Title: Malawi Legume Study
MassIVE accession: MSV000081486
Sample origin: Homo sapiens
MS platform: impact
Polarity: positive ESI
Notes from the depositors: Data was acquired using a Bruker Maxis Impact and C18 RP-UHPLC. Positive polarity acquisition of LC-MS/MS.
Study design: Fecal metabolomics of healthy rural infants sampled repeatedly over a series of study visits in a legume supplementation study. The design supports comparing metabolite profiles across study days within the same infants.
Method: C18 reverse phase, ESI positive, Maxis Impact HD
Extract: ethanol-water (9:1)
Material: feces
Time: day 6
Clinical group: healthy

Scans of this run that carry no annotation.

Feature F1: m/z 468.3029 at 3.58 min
picco 156.075 int. 13 | picco 201.080 int. 6 | picco 214.884 int. 6 | picco 225.897 int. 6
picco 254.127 int. 6 | picco 271.110 int. 6 | picco 280.971 int. 6 | picco 289.070 int. 6
picco 294.146 int. 8 | picco 298.205 int. 7 | picco 331.834 int. 6 | picco 407.134 int. 6
picco 410.452 int. 6 | picco 422.308 int. 13 | picco 449.149 int. 7 | picco 461.881 int. 8
picco 466.167 int. 7 | picco 468.310 int. 100

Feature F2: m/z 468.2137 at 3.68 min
picco 146.115 int. 24 | picco 156.080 int. 33 | picco 157.080 int. 44 | picco 159.091 int. 21
picco 162.000 int. 21 | picco 251.912 int. 29 | picco 292.224 int. 38 | picco 309.201 int. 28
picco 345.149 int. 100 | picco 345.184 int. 24 | picco 350.227 int. 25 | picco 374.325 int. 23
picco 395.968 int. 21 | picco 400.144 int. 31 | picco 404.162 int. 24 | picco 425.328 int. 24
picco 466.244 int. 31 | picco 468.210 int. 26

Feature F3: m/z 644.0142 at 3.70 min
picco 181.049 int. 8 | picco 215.133 int. 10 | picco 226.000 int. 9 | picco 247.088 int. 8
picco 376.026 int. 11 | picco 387.179 int. 9 | picco 402.937 int. 7 | picco 409.069 int. 8
picco 433.865 int. 7 | picco 440.515 int. 9 | picco 455.981 int. 10 | picco 499.095 int. 8
picco 567.334 int. 8 | picco 577.975 int. 8 | picco 641.001 int. 13 | picco 641.095 int. 9
picco 642.348 int. 18 | picco 644.010 int. 100

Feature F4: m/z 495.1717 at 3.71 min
picco 130.064 int. 100 | picco 131.064 int. 13 | picco 170.990 int. 8 | picco 198.115 int. 7
picco 203.059 int. 7 | picco 248.062 int. 8 | picco 274.111 int. 7 | picco 306.127 int. 7
picco 315.115 int. 7 | picco 320.125 int. 8 | picco 340.174 int. 7 | picco 341.126 int. 8
picco 343.385 int. 8 | picco 373.115 int. 8 | picco 373.269 int. 8 | picco 391.283 int. 7
picco 459.088 int. 11 | picco 493.349 int. 7

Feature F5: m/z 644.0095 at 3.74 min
picco 105.031 int. 8 | picco 139.129 int. 9 | picco 177.100 int. 9 | picco 201.130 int. 14
picco 232.026 int. 8 | picco 235.097 int. 9 | picco 237.026 int. 8 | picco 305.002 int. 9
picco 306.030 int. 12 | picco 357.173 int. 8 | picco 359.192 int. 10 | picco 467.684 int. 8
picco 544.156 int. 9 | picco 622.039 int. 9 | picco 623.313 int. 9 | picco 624.712 int. 9
picco 640.998 int. 22 | picco 644.010 int. 100

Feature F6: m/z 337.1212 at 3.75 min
picco 98.063 int. 54 | picco 135.082 int. 52 | picco 147.083 int. 61 | picco 164.144 int. 67
picco 169.060 int. 57 | picco 175.080 int. 57 | picco 191.024 int. 52 | picco 194.193 int. 52
picco 225.102 int. 70 | picco 227.055 int. 59 | picco 229.071 int. 52 | picco 241.757 int. 100
picco 255.103 int. 63 | picco 283.998 int. 76 | picco 316.974 int. 67 | picco 324.130 int. 72
picco 335.164 int. 61 | picco 335.221 int. 57

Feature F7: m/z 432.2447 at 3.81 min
picco 99.984 int. 12 | picco 136.922 int. 13 | picco 146.061 int. 11 | picco 147.050 int. 14
picco 151.074 int. 13 | picco 201.165 int. 13 | picco 240.108 int. 20 | picco 258.116 int. 32
picco 260.138 int. 12 | picco 263.199 int. 12 | picco 293.215 int. 27 | picco 304.117 int. 15
picco 311.219 int. 19 | picco 353.123 int. 17 | picco 415.189 int. 15 | picco 416.241 int. 34
picco 430.223 int. 15 | picco 432.243 int. 100

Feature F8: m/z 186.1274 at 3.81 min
picco 80.999 int. 7 | picco 107.052 int. 25 | picco 127.092 int. 6 | picco 144.995 int. 6
picco 163.090 int. 9 | picco 163.117 int. 100 | picco 164.120 int. 10 | picco 165.113 int. 8
picco 170.062 int. 6 | picco 180.026 int. 8 | picco 181.124 int. 19 | picco 181.949 int. 8

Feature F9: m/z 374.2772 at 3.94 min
picco 107.084 int. 4 | picco 131.085 int. 5 | picco 133.099 int. 7 | picco 147.119 int. 6
picco 159.117 int. 4 | picco 199.149 int. 9 | picco 213.164 int. 9 | picco 214.168 int. 4
picco 227.185 int. 4 | picco 241.195 int. 5 | picco 261.185 int. 8 | picco 301.216 int. 4
picco 313.217 int. 4 | picco 355.210 int. 6 | picco 355.263 int. 100 | picco 356.267 int. 37
picco 357.276 int. 6 | picco 374.277 int. 14

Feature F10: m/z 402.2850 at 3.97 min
picco 81.067 int. 9 | picco 137.135 int. 9 | picco 171.175 int. 10 | picco 181.159 int. 13
picco 193.013 int. 10 | picco 199.170 int. 16 | picco 215.186 int. 9 | picco 265.010 int. 9
picco 291.236 int. 11 | picco 299.164 int. 11 | picco 299.195 int. 9 | picco 325.906 int. 9
picco 343.106 int. 9 | picco 355.075 int. 9 | picco 363.178 int. 9 | picco 367.022 int. 14
picco 400.328 int. 9 | picco 402.289 int. 100

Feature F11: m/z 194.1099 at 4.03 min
picco 81.066 int. 23 | picco 107.052 int. 25 | picco 123.113 int. 34 | picco 126.083 int. 34
picco 135.043 int. 100 | picco 142.951 int. 19 | picco 149.133 int. 30 | picco 166.087 int. 36
picco 185.097 int. 26 | picco 191.065 int. 28

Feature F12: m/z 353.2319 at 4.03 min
picco 81.072 int. 5 | picco 112.045 int. 5 | picco 121.101 int. 9 | picco 157.100 int. 6
picco 181.025 int. 7 | picco 219.151 int. 6 | picco 227.180 int. 7 | picco 249.944 int. 9
picco 257.210 int. 6 | picco 260.938 int. 5 | picco 261.196 int. 7 | picco 314.094 int. 7
picco 329.155 int. 5 | picco 331.249 int. 5 | picco 334.129 int. 5 | picco 337.247 int. 6
picco 349.031 int. 5 | picco 353.230 int. 100

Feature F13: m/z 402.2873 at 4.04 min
picco 136.007 int. 9 | picco 162.102 int. 9 | picco 163.151 int. 10 | picco 175.148 int. 10
picco 188.987 int. 9 | picco 192.038 int. 10 | picco 200.997 int. 10 | picco 249.180 int. 12
picco 262.157 int. 9 | picco 277.044 int. 11 | picco 283.937 int. 10 | picco 308.994 int. 13
picco 336.949 int. 11 | picco 344.178 int. 10 | picco 368.989 int. 10 | picco 386.999 int. 17
picco 400.291 int. 10 | picco 402.290 int. 100

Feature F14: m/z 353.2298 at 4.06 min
picco 95.047 int. 6 | picco 100.972 int. 6 | picco 164.037 int. 6 | picco 203.124 int. 6
picco 211.107 int. 5 | picco 218.929 int. 5 | picco 223.091 int. 6 | picco 239.178 int. 7
picco 278.934 int. 6 | picco 293.076 int. 5 | picco 308.195 int. 5 | picco 314.076 int. 7
picco 326.129 int. 6 | picco 331.070 int. 6 | picco 335.141 int. 7 | picco 339.009 int. 8
picco 350.246 int. 6 | picco 353.229 int. 100

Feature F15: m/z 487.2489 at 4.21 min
picco 116.018 int. 10 | picco 117.090 int. 10 | picco 125.063 int. 10 | picco 189.092 int. 10
picco 245.133 int. 10 | picco 285.125 int. 10 | picco 304.210 int. 12 | picco 326.231 int. 21
picco 338.232 int. 13 | picco 353.005 int. 12 | picco 388.718 int. 13 | picco 391.203 int. 10
picco 417.349 int. 11 | picco 440.152 int. 11 | picco 452.471 int. 10 | picco 461.129 int. 17
picco 469.364 int. 9 | picco 487.247 int. 100

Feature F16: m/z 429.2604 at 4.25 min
picco 137.060 int. 34 | picco 170.103 int. 31 | picco 175.049 int. 39 | picco 199.079 int. 33
picco 232.931 int. 34 | picco 303.175 int. 32 | picco 315.220 int. 33 | picco 335.807 int. 30
picco 339.094 int. 55 | picco 340.833 int. 47 | picco 347.005 int. 32 | picco 353.071 int. 41
picco 359.246 int. 30 | picco 378.101 int. 32 | picco 381.166 int. 43 | picco 384.455 int. 36
picco 425.112 int. 38 | picco 427.236 int. 100

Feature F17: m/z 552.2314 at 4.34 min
picco 249.080 int. 13 | picco 250.097 int. 13 | picco 265.073 int. 11 | picco 395.229 int. 26
picco 396.230 int. 11 | picco 413.236 int. 99 | picco 414.244 int. 21 | picco 424.122 int. 13
picco 431.246 int. 36 | picco 432.254 int. 12 | picco 449.256 int. 13 | picco 493.194 int. 27
picco 494.196 int. 13 | picco 511.208 int. 47 | picco 512.207 int. 17 | picco 529.216 int. 100
picco 530.218 int. 57 | picco 531.198 int. 12

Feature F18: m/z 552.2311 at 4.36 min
picco 83.083 int. 5 | picco 149.133 int. 6 | picco 231.067 int. 6 | picco 343.174 int. 6
picco 395.230 int. 13 | picco 396.229 int. 7 | picco 413.240 int. 42 | picco 414.243 int. 15
picco 415.243 int. 6 | picco 431.244 int. 20 | picco 432.266 int. 9 | picco 493.192 int. 26
picco 494.190 int. 9 | picco 511.204 int. 20 | picco 513.201 int. 6 | picco 529.214 int. 100
picco 530.213 int. 11 | picco 531.220 int. 10

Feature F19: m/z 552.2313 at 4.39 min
picco 172.937 int. 4 | picco 233.081 int. 5 | picco 297.242 int. 5 | picco 305.145 int. 5
picco 331.161 int. 4 | picco 395.228 int. 22 | picco 413.238 int. 45 | picco 414.242 int. 17
picco 431.248 int. 21 | picco 432.258 int. 6 | picco 449.257 int. 11 | picco 493.194 int. 21
picco 495.214 int. 5 | picco 511.202 int. 30 | picco 512.202 int. 5 | picco 529.213 int. 100
picco 530.216 int. 20 | picco 531.211 int. 5

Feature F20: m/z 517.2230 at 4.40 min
picco 142.938 int. 100 | picco 144.941 int. 10 | picco 159.000 int. 10 | picco 160.950 int. 30
picco 185.046 int. 11 | picco 187.098 int. 10 | picco 235.110 int. 9 | picco 291.151 int. 9
picco 319.183 int. 9 | picco 355.934 int. 10 | picco 384.126 int. 10 | picco 386.313 int. 10
picco 396.244 int. 9 | picco 401.742 int. 9 | picco 448.654 int. 10 | picco 485.040 int. 10
picco 488.029 int. 13 | picco 517.226 int. 77

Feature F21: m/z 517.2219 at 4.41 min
picco 136.008 int. 5 | picco 142.939 int. 100 | picco 160.936 int. 7 | picco 161.006 int. 5
picco 186.089 int. 5 | picco 199.110 int. 6 | picco 227.108 int. 8 | picco 247.973 int. 8
picco 315.662 int. 7 | picco 317.199 int. 5 | picco 381.655 int. 7 | picco 400.999 int. 5
picco 405.382 int. 7 | picco 415.485 int. 6 | picco 417.325 int. 6 | picco 514.388 int. 9
picco 515.265 int. 9 | picco 517.219 int. 71

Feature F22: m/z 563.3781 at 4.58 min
picco 129.102 int. 3 | picco 142.936 int. 4 | picco 196.906 int. 4 | picco 219.047 int. 3
picco 253.033 int. 3 | picco 409.116 int. 3 | picco 432.287 int. 3 | picco 445.052 int. 4
picco 467.468 int. 4 | picco 476.050 int. 3 | picco 486.731 int. 3 | picco 506.150 int. 3
picco 510.122 int. 3 | picco 515.267 int. 4 | picco 551.701 int. 3 | picco 561.097 int. 4
picco 561.283 int. 8 | picco 563.378 int. 100

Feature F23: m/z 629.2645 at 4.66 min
picco 222.045 int. 7 | picco 236.061 int. 10 | picco 240.057 int. 21 | picco 297.121 int. 9
picco 327.107 int. 12 | picco 345.116 int. 11 | picco 347.129 int. 16 | picco 357.115 int. 22
picco 359.118 int. 15 | picco 363.109 int. 11 | picco 365.142 int. 19 | picco 400.133 int. 19
picco 401.141 int. 16 | picco 463.206 int. 7 | picco 506.193 int. 27 | picco 510.189 int. 7
picco 627.252 int. 19 | picco 629.264 int. 100

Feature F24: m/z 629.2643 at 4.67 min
picco 206.048 int. 10 | picco 223.066 int. 7 | picco 236.061 int. 9 | picco 240.059 int. 8
picco 254.077 int. 8 | picco 345.114 int. 13 | picco 357.279 int. 36 | picco 363.123 int. 15
picco 381.115 int. 11 | picco 399.125 int. 11 | picco 401.137 int. 12 | picco 413.231 int. 20
picco 431.251 int. 25 | picco 449.262 int. 15 | picco 506.196 int. 8 | picco 508.231 int. 10
picco 627.245 int. 10 | picco 629.265 int. 100

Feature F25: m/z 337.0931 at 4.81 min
picco 103.050 int. 36 | picco 122.060 int. 31 | picco 134.100 int. 22 | picco 137.060 int. 22
picco 137.127 int. 18 | picco 180.103 int. 47 | picco 184.837 int. 23 | picco 215.094 int. 24
picco 258.135 int. 28 | picco 270.893 int. 20 | picco 292.990 int. 44 | picco 296.185 int. 36
picco 301.154 int. 100 | picco 304.032 int. 26 | picco 310.850 int. 21 | picco 316.151 int. 28
picco 331.215 int. 43 | picco 335.298 int. 26

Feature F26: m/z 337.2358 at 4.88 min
picco 95.045 int. 4 | picco 154.888 int. 5 | picco 202.090 int. 6 | picco 203.113 int. 6
picco 216.113 int. 6 | picco 217.042 int. 6 | picco 222.989 int. 6 | picco 240.053 int. 5
picco 261.145 int. 5 | picco 283.031 int. 7 | picco 291.899 int. 6 | picco 293.000 int. 5
picco 296.166 int. 5 | picco 305.996 int. 5 | picco 313.223 int. 6 | picco 327.204 int. 5
picco 334.059 int. 5 | picco 337.234 int. 100

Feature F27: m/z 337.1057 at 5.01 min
picco 133.071 int. 8 | picco 170.985 int. 5 | picco 188.985 int. 6 | picco 204.024 int. 6
picco 237.091 int. 6 | picco 245.055 int. 9 | picco 265.128 int. 9 | picco 281.080 int. 9
picco 302.039 int. 9 | picco 304.020 int. 6 | picco 306.069 int. 6 | picco 312.917 int. 5
picco 313.210 int. 6 | picco 330.918 int. 8 | picco 331.213 int. 12 | picco 332.007 int. 7
picco 335.228 int. 10 | picco 337.103 int. 100

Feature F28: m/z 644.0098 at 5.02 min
picco 125.097 int. 9 | picco 147.043 int. 17 | picco 207.027 int. 11 | picco 277.223 int. 10
picco 316.231 int. 10 | picco 357.035 int. 10 | picco 369.432 int. 10 | picco 376.125 int. 9
picco 395.361 int. 10 | picco 414.260 int. 11 | picco 457.271 int. 10 | picco 468.727 int. 13
picco 481.162 int. 10 | picco 543.006 int. 10 | picco 610.660 int. 12 | picco 613.311 int. 11
picco 625.267 int. 12 | picco 644.009 int. 100

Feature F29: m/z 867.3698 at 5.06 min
picco 119.084 int. 10 | picco 312.112 int. 10 | picco 422.797 int. 11 | picco 437.190 int. 21
picco 438.112 int. 17 | picco 446.506 int. 8 | picco 453.167 int. 100 | picco 454.177 int. 36
picco 455.163 int. 20 | picco 463.272 int. 8 | picco 480.813 int. 9 | picco 541.030 int. 8
picco 547.523 int. 8 | picco 603.157 int. 12 | picco 651.691 int. 9 | picco 751.038 int. 8
picco 760.000 int. 10 | picco 823.007 int. 8

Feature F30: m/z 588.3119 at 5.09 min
picco 164.065 int. 10 | picco 173.031 int. 9 | picco 188.093 int. 13 | picco 285.252 int. 12
picco 303.171 int. 12 | picco 333.992 int. 8 | picco 343.166 int. 100 | picco 344.166 int. 24
picco 376.172 int. 10 | picco 381.680 int. 10 | picco 464.223 int. 18 | picco 479.147 int. 10
picco 487.272 int. 8 | picco 489.159 int. 11 | picco 585.255 int. 9 | picco 585.295 int. 9
picco 586.286 int. 10 | picco 588.318 int. 28

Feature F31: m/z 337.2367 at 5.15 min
picco 110.073 int. 6 | picco 113.948 int. 5 | picco 155.897 int. 5 | picco 166.090 int. 8
picco 173.106 int. 5 | picco 188.915 int. 6 | picco 195.109 int. 5 | picco 218.912 int. 5
picco 240.843 int. 5 | picco 242.223 int. 5 | picco 268.909 int. 4 | picco 278.857 int. 6
picco 295.081 int. 4 | picco 319.228 int. 8 | picco 320.873 int. 7 | picco 335.201 int. 7
picco 335.237 int. 4 | picco 337.234 int. 100

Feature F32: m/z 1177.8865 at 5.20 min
picco 247.172 int. 3 | picco 339.266 int. 5 | picco 357.279 int. 100 | picco 358.283 int. 34
picco 359.285 int. 4 | picco 375.288 int. 12 | picco 376.291 int. 4 | picco 785.592 int. 35
picco 786.599 int. 22 | picco 787.601 int. 9

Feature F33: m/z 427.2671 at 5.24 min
picco 142.026 int. 6 | picco 155.004 int. 4 | picco 216.069 int. 5 | picco 254.247 int. 7
picco 285.148 int. 6 | picco 285.242 int. 100 | picco 286.247 int. 16 | picco 309.961 int. 5
picco 332.214 int. 6 | picco 350.880 int. 5 | picco 365.205 int. 19 | picco 376.749 int. 5
picco 382.432 int. 4 | picco 383.013 int. 5 | picco 407.800 int. 5 | picco 408.244 int. 6
picco 418.860 int. 6 | picco 425.324 int. 6

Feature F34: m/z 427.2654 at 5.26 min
picco 99.981 int. 8 | picco 136.929 int. 8 | picco 163.078 int. 8 | picco 197.015 int. 8
picco 198.052 int. 10 | picco 254.247 int. 9 | picco 278.070 int. 7 | picco 285.243 int. 100
picco 286.247 int. 33 | picco 330.204 int. 8 | picco 365.187 int. 12 | picco 365.206 int. 12
picco 398.048 int. 10 | picco 401.176 int. 8 | picco 408.249 int. 26 | picco 409.261 int. 11
picco 425.271 int. 10 | picco 427.265 int. 19

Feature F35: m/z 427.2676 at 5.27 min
picco 165.033 int. 6 | picco 174.094 int. 6 | picco 179.000 int. 7 | picco 216.061 int. 10
picco 236.978 int. 7 | picco 254.250 int. 9 | picco 255.249 int. 7 | picco 285.136 int. 8
picco 285.241 int. 100 | picco 286.250 int. 23 | picco 287.247 int. 11 | picco 313.220 int. 7
picco 365.213 int. 12 | picco 366.161 int. 7 | picco 383.133 int. 7 | picco 408.259 int. 30
picco 409.262 int. 7 | picco 427.268 int. 23

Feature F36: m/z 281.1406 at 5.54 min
picco 81.067 int. 44 | picco 84.090 int. 27 | picco 114.058 int. 25 | picco 133.061 int. 69
picco 136.930 int. 61 | picco 138.062 int. 31 | picco 154.943 int. 100 | picco 184.075 int. 47
picco 190.959 int. 33 | picco 217.009 int. 28 | picco 235.192 int. 25 | picco 237.179 int. 26
picco 239.923 int. 32 | picco 245.224 int. 26 | picco 254.038 int. 31 | picco 258.131 int. 40
picco 258.186 int. 33 | picco 264.193 int. 27

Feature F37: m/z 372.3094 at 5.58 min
picco 85.028 int. 100 | picco 95.088 int. 29 | picco 98.092 int. 35 | picco 162.978 int. 40
picco 193.951 int. 38 | picco 228.980 int. 39 | picco 241.202 int. 29 | picco 251.921 int. 29
picco 253.141 int. 35 | picco 309.957 int. 33 | picco 310.323 int. 41 | picco 327.077 int. 33
picco 330.219 int. 30 | picco 347.218 int. 36 | picco 348.010 int. 38 | picco 359.151 int. 44
picco 370.296 int. 45 | picco 370.346 int. 33

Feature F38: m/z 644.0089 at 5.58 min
picco 84.076 int. 13 | picco 177.948 int. 10 | picco 213.968 int. 21 | picco 232.976 int. 10
picco 286.988 int. 10 | picco 437.160 int. 10 | picco 521.248 int. 19 | picco 525.829 int. 10
picco 539.271 int. 28 | picco 540.276 int. 11 | picco 557.282 int. 18 | picco 561.987 int. 10
picco 566.786 int. 9 | picco 594.320 int. 11 | picco 599.305 int. 14 | picco 640.345 int. 17
picco 641.227 int. 13 | picco 644.016 int. 100

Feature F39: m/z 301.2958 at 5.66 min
picco 111.118 int. 3 | picco 211.208 int. 4 | picco 252.272 int. 10 | picco 254.281 int. 5
picco 264.269 int. 7 | picco 282.280 int. 100 | picco 283.281 int. 22 | picco 284.293 int. 10

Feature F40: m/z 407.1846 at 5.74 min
picco 188.031 int. 6 | picco 203.114 int. 9 | picco 210.889 int. 8 | picco 212.920 int. 6
picco 213.000 int. 7 | picco 254.145 int. 7 | picco 265.109 int. 7 | picco 268.055 int. 14
picco 280.155 int. 8 | picco 293.295 int. 9 | picco 306.290 int. 7 | picco 322.953 int. 8
picco 348.179 int. 9 | picco 350.038 int. 6 | picco 375.266 int. 12 | picco 381.127 int. 8
picco 396.080 int. 9 | picco 407.184 int. 100

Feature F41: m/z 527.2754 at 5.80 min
picco 142.938 int. 100 | picco 155.016 int. 10 | picco 160.959 int. 9 | picco 173.026 int. 14
picco 183.825 int. 8 | picco 184.081 int. 15 | picco 232.029 int. 9 | picco 272.971 int. 13
picco 310.062 int. 8 | picco 341.305 int. 21 | picco 350.311 int. 8 | picco 385.265 int. 10
picco 433.894 int. 9 | picco 497.063 int. 9 | picco 511.308 int. 11 | picco 524.373 int. 15
picco 525.299 int. 15 | picco 527.274 int. 23

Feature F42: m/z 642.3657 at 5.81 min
picco 154.935 int. 27 | picco 159.114 int. 17 | picco 172.945 int. 46 | picco 190.953 int. 28
picco 195.960 int. 32 | picco 220.038 int. 17 | picco 339.290 int. 27 | picco 521.267 int. 22
picco 539.276 int. 91 | picco 540.276 int. 62 | picco 557.279 int. 100 | picco 558.296 int. 20
picco 575.290 int. 19 | picco 593.308 int. 20 | picco 594.314 int. 26 | picco 598.307 int. 50
picco 599.316 int. 18 | picco 642.359 int. 19

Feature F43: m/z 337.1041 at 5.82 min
picco 95.052 int. 8 | picco 97.026 int. 9 | picco 130.059 int. 9 | picco 148.122 int. 5
picco 158.931 int. 8 | picco 224.042 int. 10 | picco 243.013 int. 5 | picco 246.001 int. 10
picco 248.910 int. 6 | picco 267.093 int. 6 | picco 279.918 int. 5 | picco 287.262 int. 8
picco 304.705 int. 10 | picco 308.141 int. 6 | picco 328.987 int. 7 | picco 334.265 int. 9
picco 335.207 int. 5 | picco 337.106 int. 100

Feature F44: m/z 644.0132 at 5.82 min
picco 136.921 int. 18 | picco 154.930 int. 11 | picco 172.945 int. 21 | picco 190.952 int. 21
picco 195.965 int. 13 | picco 213.972 int. 10 | picco 521.271 int. 24 | picco 539.270 int. 57
picco 540.280 int. 22 | picco 557.280 int. 100 | picco 558.281 int. 25 | picco 593.305 int. 13
picco 598.309 int. 22 | picco 606.345 int. 13 | picco 616.321 int. 18 | picco 621.342 int. 10
picco 642.369 int. 23 | picco 644.019 int. 33

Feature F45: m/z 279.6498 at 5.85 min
picco 92.987 int. 25 | picco 93.074 int. 24 | picco 95.085 int. 22 | picco 97.097 int. 51
picco 104.105 int. 100 | picco 112.989 int. 62 | picco 118.921 int. 42 | picco 152.018 int. 21
picco 155.025 int. 21 | picco 166.964 int. 27 | picco 167.046 int. 60 | picco 184.074 int. 65
picco 190.967 int. 33 | picco 198.968 int. 44 | picco 210.976 int. 31 | picco 224.266 int. 25
picco 263.240 int. 43 | picco 271.145 int. 23

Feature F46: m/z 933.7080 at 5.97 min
picco 243.091 int. 6 | picco 261.101 int. 8 | picco 319.196 int. 8 | picco 337.206 int. 52
picco 338.209 int. 8 | picco 343.222 int. 6 | picco 355.217 int. 99 | picco 356.219 int. 22
picco 373.228 int. 11 | picco 635.458 int. 100 | picco 636.459 int. 38 | picco 637.460 int. 9

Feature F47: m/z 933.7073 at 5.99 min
picco 244.096 int. 3 | picco 261.101 int. 6 | picco 319.196 int. 6 | picco 337.205 int. 50
picco 338.211 int. 6 | picco 343.223 int. 8 | picco 355.216 int. 78 | picco 356.220 int. 20
picco 357.223 int. 3 | picco 373.230 int. 9 | picco 433.236 int. 3 | picco 476.281 int. 4
picco 635.363 int. 3 | picco 635.458 int. 100 | picco 636.460 int. 35 | picco 637.463 int. 10

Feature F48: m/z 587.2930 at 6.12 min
picco 180.101 int. 20 | picco 180.983 int. 5 | picco 273.158 int. 7 | picco 299.141 int. 100
picco 300.145 int. 34 | picco 301.156 int. 71 | picco 302.159 int. 11 | picco 303.144 int. 12
picco 303.166 int. 18 | picco 308.297 int. 5 | picco 343.160 int. 10 | picco 344.181 int. 7
picco 345.167 int. 6 | picco 464.221 int. 24 | picco 465.220 int. 10 | picco 466.250 int. 9
picco 518.324 int. 9 | picco 519.324 int. 5

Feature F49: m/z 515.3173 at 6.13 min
picco 86.094 int. 7 | picco 104.094 int. 3 | picco 104.109 int. 20 | picco 146.960 int. 3
picco 146.978 int. 6 | picco 153.888 int. 4 | picco 195.001 int. 5 | picco 237.113 int. 3
picco 294.910 int. 3 | picco 313.278 int. 10 | picco 333.976 int. 3 | picco 340.237 int. 4
picco 357.695 int. 6 | picco 399.079 int. 3 | picco 459.182 int. 4 | picco 459.251 int. 36
picco 460.263 int. 4 | picco 515.317 int. 100

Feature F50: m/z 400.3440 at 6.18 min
picco 85.028 int. 15 | picco 122.094 int. 7 | picco 124.999 int. 9 | picco 188.916 int. 8
picco 192.898 int. 9 | picco 215.187 int. 10 | picco 274.925 int. 8 | picco 292.318 int. 8
picco 300.189 int. 10 | picco 333.958 int. 9 | picco 338.356 int. 10 | picco 339.255 int. 8
picco 340.670 int. 9 | picco 348.114 int. 8 | picco 358.005 int. 13 | picco 359.936 int. 12
picco 378.006 int. 27 | picco 400.347 int. 100

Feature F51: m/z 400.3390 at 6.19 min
picco 83.089 int. 7 | picco 85.028 int. 28 | picco 95.083 int. 12 | picco 112.076 int. 7
picco 133.969 int. 12 | picco 168.980 int. 7 | picco 283.266 int. 16 | picco 317.245 int. 12
picco 339.219 int. 8 | picco 341.266 int. 10 | picco 343.227 int. 9 | picco 345.994 int. 7
picco 350.048 int. 7 | picco 367.001 int. 12 | picco 377.012 int. 8 | picco 380.295 int. 12
picco 388.070 int. 8 | picco 400.341 int. 100

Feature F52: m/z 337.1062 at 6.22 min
picco 82.074 int. 6 | picco 84.078 int. 4 | picco 101.059 int. 6 | picco 118.929 int. 6
picco 123.093 int. 5 | picco 154.116 int. 7 | picco 207.995 int. 4 | picco 286.692 int. 9
picco 311.234 int. 6 | picco 317.219 int. 6 | picco 319.232 int. 6 | picco 321.153 int. 7
picco 321.240 int. 5 | picco 330.067 int. 4 | picco 335.152 int. 5 | picco 337.109 int. 100

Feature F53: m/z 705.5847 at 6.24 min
picco 184.074 int. 54 | picco 210.900 int. 5 | picco 280.249 int. 6 | picco 364.286 int. 100
picco 365.276 int. 14 | picco 366.263 int. 8 | picco 398.259 int. 6 | picco 416.272 int. 7
picco 424.015 int. 6 | picco 453.557 int. 6 | picco 470.664 int. 5 | picco 547.351 int. 5
picco 563.499 int. 5 | picco 592.274 int. 5 | picco 639.293 int. 6 | picco 644.011 int. 7
picco 703.629 int. 6 | picco 705.589 int. 24

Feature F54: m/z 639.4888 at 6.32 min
picco 321.209 int. 16 | picco 322.214 int. 4 | picco 339.220 int. 83 | picco 340.223 int. 12
picco 341.231 int. 4 | picco 357.232 int. 100 | picco 358.237 int. 15 | picco 375.243 int. 38
picco 376.246 int. 8 | picco 639.489 int. 87

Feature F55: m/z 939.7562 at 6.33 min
picco 321.210 int. 7 | picco 339.222 int. 39 | picco 340.224 int. 7 | picco 345.239 int. 14
picco 357.232 int. 46 | picco 358.236 int. 8 | picco 375.243 int. 19 | picco 376.247 int. 4
picco 639.488 int. 100 | picco 640.491 int. 39 | picco 641.494 int. 10

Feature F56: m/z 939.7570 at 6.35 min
picco 321.211 int. 8 | picco 339.223 int. 34 | picco 340.228 int. 6 | picco 345.239 int. 7
picco 357.232 int. 44 | picco 358.236 int. 7 | picco 375.243 int. 16 | picco 376.247 int. 4
picco 639.489 int. 100 | picco 640.491 int. 41 | picco 641.493 int. 10

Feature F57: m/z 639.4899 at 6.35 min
picco 321.214 int. 15 | picco 322.218 int. 5 | picco 339.221 int. 56 | picco 340.225 int. 10
picco 357.232 int. 52 | picco 358.236 int. 13 | picco 359.229 int. 4 | picco 375.245 int. 20
picco 376.249 int. 3 | picco 639.490 int. 100

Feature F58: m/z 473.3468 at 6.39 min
picco 99.083 int. 7 | picco 99.984 int. 5 | picco 117.090 int. 10 | picco 155.008 int. 7
picco 258.006 int. 8 | picco 289.965 int. 6 | picco 294.322 int. 7 | picco 299.218 int. 9
picco 299.257 int. 17 | picco 300.263 int. 6 | picco 345.242 int. 8 | picco 375.241 int. 8
picco 399.279 int. 5 | picco 414.170 int. 6 | picco 433.112 int. 6 | picco 448.244 int. 12
picco 471.315 int. 7 | picco 473.349 int. 100

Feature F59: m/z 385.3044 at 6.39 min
picco 82.946 int. 100 | picco 121.094 int. 40 | picco 129.091 int. 85 | picco 147.081 int. 42
picco 148.899 int. 40 | picco 173.142 int. 68 | picco 249.013 int. 51 | picco 259.147 int. 40
picco 273.113 int. 42 | picco 285.161 int. 60 | picco 301.004 int. 54 | picco 309.257 int. 42
picco 321.228 int. 40 | picco 327.260 int. 55 | picco 335.095 int. 42 | picco 341.211 int. 49
picco 345.030 int. 54 | picco 376.653 int. 40

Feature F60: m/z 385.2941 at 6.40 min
picco 84.080 int. 10 | picco 85.024 int. 10 | picco 111.115 int. 9 | picco 127.109 int. 10
picco 137.099 int. 7 | picco 215.187 int. 8 | picco 228.902 int. 8 | picco 249.190 int. 11
picco 265.051 int. 9 | picco 285.830 int. 7 | picco 303.181 int. 14 | picco 340.659 int. 12
picco 347.124 int. 17 | picco 357.236 int. 11 | picco 358.753 int. 9 | picco 362.316 int. 10
picco 363.243 int. 7 | picco 385.295 int. 100
